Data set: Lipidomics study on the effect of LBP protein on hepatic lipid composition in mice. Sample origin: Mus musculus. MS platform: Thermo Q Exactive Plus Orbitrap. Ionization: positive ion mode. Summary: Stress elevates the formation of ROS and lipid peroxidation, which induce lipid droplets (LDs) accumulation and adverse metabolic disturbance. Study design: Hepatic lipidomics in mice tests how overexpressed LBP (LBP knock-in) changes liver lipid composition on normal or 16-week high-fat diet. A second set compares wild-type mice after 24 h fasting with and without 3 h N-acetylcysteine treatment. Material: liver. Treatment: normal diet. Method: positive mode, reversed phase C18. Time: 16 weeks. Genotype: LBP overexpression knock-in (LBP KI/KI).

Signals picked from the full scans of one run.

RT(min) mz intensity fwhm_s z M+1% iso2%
15.78 939.6878 5.0e5 7 1 65 -
15.78 1495.0431 4.6e5 8 1 96 49
15.78 907.8112 2.7e5 15 1 91 37
15.78 627.5383 2.1e5 7 - - -
15.78 950.8757 2.0e5 15 - - -
15.78 960.7833 2.0e5 5 - - -
15.78 959.7859 1.7e5 5 - - -
15.78 937.8633 1.4e5 20 - - -
15.78 1003.8575 8.3e4 5 - - -
15.81 1499.9969 2.6e5 5 1 88 37
15.81 893.7974 2.4e5 15 - - -
15.81 1521.9775 1.2e5 7 - - -
15.81 874.7404 8.7e4 65 - - -
15.83 972.8055 5.3e5 6 1 63 31
15.83 298.2752 6.8e4 32 - - -
15.85 965.7040 6.3e5 7 1 77 36
15.85 769.5996 9.4e4 11 - - -
15.85 587.5472 7.7e4 72 - - -
15.88 297.2073 6.9e4 107 - - -
15.90 968.7744 1.2e6 4 1 73 -
15.90 973.7303 9.7e5 4 - - -
15.90 994.7907 3.8e5 6 1 79 -
15.90 975.7413 3.3e5 7 - - -
15.90 999.7465 3.0e5 6 - - -
15.90 909.7629 1.3e5 11 - - -
15.92 871.7402 1.3e6 14 1 54 18
15.92 1230.3524 1.2e6 6 1 101 64
15.92 866.7842 9.6e5 22 1 62 18
15.92 1229.3508 9.4e5 4 - - -
15.92 873.6978 8.4e5 20 1 59 -
15.92 1244.3661 6.8e5 6 1 102 -
15.92 936.8569 2.3e5 20 - - -
15.92 889.6722 2.2e5 20 - - -
15.92 520.3356 8.2e4 74 - - -
15.92 891.6753 7.4e4 18 - - -
15.95 550.5946 8.4e5 6 1 39 -
15.95 308.8597 8.7e4 120 - - -
15.95 267.9628 8.2e4 35 - - -
15.95 430.9158 7.5e4 32 - - -
15.97 424.8987 6.6e4 13 - - -
15.99 923.7803 5.3e5 13 - - -
15.99 740.6801 4.3e5 11 1 51 -
15.99 766.6957 3.6e5 8 1 62 30
15.99 928.7345 2.9e5 14 1 38 -
15.99 745.6350 2.9e5 6 1 50 -
15.99 906.7597 2.7e5 6 - - -
15.99 911.7148 2.6e5 7 - - -
15.99 771.6512 2.4e5 7 1 54 -
15.99 953.7464 1.9e5 15 1 47 -
15.99 951.8084 8.8e4 13 - - -
15.99 861.6976 7.3e4 8 - - -
16.02 718.8201 1.6e6 6 1 51 -
16.02 362.2916 7.6e4 135 - - -
16.02 483.4106 7.3e4 29 - - -
16.02 992.8564 6.7e4 7 - - -
16.04 818.7274 1.7e6 7 1 55 22
16.04 823.6827 1.1e6 7 1 56 21
16.04 792.7115 5.1e5 8 1 58 25
16.04 797.6667 3.4e5 8 1 54 -
16.04 1454.0148 2.3e5 8 1 69 -
16.04 839.6570 1.7e5 7 - - -
16.04 932.7748 1.7e5 6 1 61 -
16.04 1498.9808 1.4e5 6 - - -
16.04 886.7578 1.1e5 8 - - -
16.06 1471.0428 6.3e5 8 1 85 39
16.06 601.5225 6.0e5 8 1 41 -
16.06 1475.9974 3.2e5 8 1 95 46
16.06 914.8226 2.8e5 8 1 57 -
16.06 924.7861 2.5e5 15 - - -
16.06 1445.0291 2.1e5 7 1 101 -
16.06 936.7857 1.7e5 10 - - -
16.06 902.8219 1.6e5 8 - - -
16.06 888.8070 1.6e5 7 - - -
16.06 935.7854 1.5e5 7 - - -
16.06 1449.9820 1.1e5 8 1 93 -
16.06 1519.9626 8.6e4 6 - - -
16.06 455.3899 8.2e4 52 - - -
16.09 970.7907 1.2e6 6 1 72 -
16.09 694.6170 1.1e6 7 1 39 13
16.09 915.6880 7.9e5 11 1 66 29
16.09 975.7463 7.7e5 6 1 84 -
16.09 699.5720 3.1e5 7 - - -
16.09 722.6494 3.1e5 6 - - -
16.09 892.7993 3.0e5 7 - - -
16.09 978.8509 3.0e5 14 1 76 -
16.09 928.8360 2.7e5 11 1 67 -
16.09 936.8469 2.4e5 7 - - -
16.09 991.7206 2.3e5 6 - - -
16.09 964.8382 2.2e5 13 1 92 -
16.09 998.8170 2.2e5 7 - - -
16.09 1497.0598 2.2e5 7 1 82 -
16.09 887.7165 2.1e5 31 - - -
16.09 921.8279 1.6e5 10 - - -
16.09 951.8785 1.4e5 11 - - -
16.09 1502.0151 1.2e5 6 - - -
16.09 920.8231 1.0e5 7 - - -
16.09 339.3466 8.0e4 72 - - -
16.09 221.1182 8.0e4 40 - - -
16.09 209.0819 7.7e4 120 - - -
16.09 578.5250 7.1e4 7 - - -
